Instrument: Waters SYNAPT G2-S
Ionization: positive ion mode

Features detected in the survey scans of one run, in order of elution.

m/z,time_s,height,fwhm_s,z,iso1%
205.063,67,4.6e2,7,-,-
280.091,68,5.4e3,8,-,-
241.082,68,2.3e3,8,-,-
605.004,68,1.4e3,21,-,-
301.009,68,1.0e3,9,-,-
479.039,68,9.9e2,12,-,-
302.075,68,5.8e2,6,-,-
303.177,68,5.3e2,14,-,-
316.189,68,4.8e2,6,-,-
702.961,68,4.5e2,5,-,-
338.182,69,5.0e3,9,1,18
258.110,69,3.0e3,25,-,-
133.061,69,1.5e3,14,-,-
400.038,69,1.0e3,6,-,-
292.127,69,9.8e2,4,-,-
240.098,69,8.0e2,20,-,-
341.047,69,7.6e2,6,-,-
302.020,69,6.7e2,6,-,-
289.161,69,6.2e2,7,-,-
355.198,69,5.7e2,20,-,-
329.185,69,5.4e2,10,-,-
254.116,69,5.1e2,10,-,-
248.153,69,5.1e2,5,-,-
524.769,69,5.0e2,18,-,-
388.256,69,4.9e2,17,-,-
246.146,70,6.7e3,5,-,-
320.147,70,7.0e2,7,-,-
214.129,70,6.5e2,13,-,-
465.059,70,5.9e2,15,-,-
348.177,70,4.9e2,21,-,-
137.051,71,3.4e3,4,-,-
153.041,71,1.3e3,8,-,-
417.185,71,9.1e2,10,-,-
557.120,71,7.8e2,6,-,-
312.975,71,6.8e2,5,-,-
334.955,71,5.9e2,5,-,-
162.113,71,5.5e2,21,-,-
724.948,71,4.9e2,23,-,-
236.998,72,4.4e3,7,-,-
294.101,72,3.0e3,9,-,-
276.090,72,1.8e3,10,-,-
332.122,72,1.5e3,8,-,-
384.193,72,8.6e2,18,-,-
356.946,72,8.3e2,6,-,-
454.905,72,7.3e2,6,-,-
407.030,72,7.0e2,5,-,-
252.972,72,6.7e2,6,-,-
470.879,72,4.6e2,5,-,-
290.135,73,5.2e3,6,-,-
251.150,73,3.5e3,6,-,-
371.232,73,2.3e3,9,-,-
344.046,73,1.7e3,6,-,-
345.141,73,1.3e3,9,-,-
319.091,73,9.3e2,9,-,-
396.077,73,8.9e2,11,-,-
293.114,73,7.6e2,7,-,-
256.129,73,6.5e2,7,-,-
357.249,73,5.7e2,7,-,-
343.234,73,5.4e2,8,-,-
283.129,74,5.5e3,8,1,19
261.200,74,4.4e3,4,-,-
294.181,74,3.8e3,8,1,23
297.108,74,3.6e3,7,-,-
312.115,74,3.0e3,8,1,24
379.032,74,1.5e3,5,-,-
161.093,74,1.4e3,8,-,-
337.112,74,1.0e3,6,-,-
215.103,74,8.6e2,13,-,-
305.111,74,7.7e2,7,-,-
220.137,74,7.2e2,33,-,-
270.047,74,6.9e2,5,-,-
315.158,74,6.0e2,8,-,-
170.030,74,5.8e2,19,-,-
212.092,74,5.8e2,10,-,-
364.162,74,4.8e2,20,-,-
213.088,74,4.7e2,11,-,-
303.145,75,6.3e3,6,1,26
370.052,75,2.3e3,9,-,-
282.179,75,1.4e3,9,-,-
241.155,75,1.2e3,37,-,-
198.025,75,8.6e2,13,-,-
223.155,75,8.2e2,11,-,-
327.068,75,8.1e2,5,-,-
314.085,75,7.9e2,12,-,-
326.182,75,7.8e2,18,-,-
320.144,75,6.2e2,6,-,-
440.250,75,5.9e2,18,-,-
176.092,75,5.7e2,11,-,-
250.090,75,5.4e2,8,-,-
398.156,75,5.0e2,6,-,-
399.090,75,4.9e2,5,-,-
442.266,76,3.5e3,7,1,19
431.061,76,2.2e3,7,1,36
205.119,76,1.9e3,5,-,-
244.130,76,1.1e3,13,-,-
447.037,76,9.4e2,6,-,-
377.192,76,8.7e2,13,-,-
333.165,76,7.3e2,21,-,-
490.000,76,6.9e2,8,-,-
441.206,76,6.7e2,9,-,-
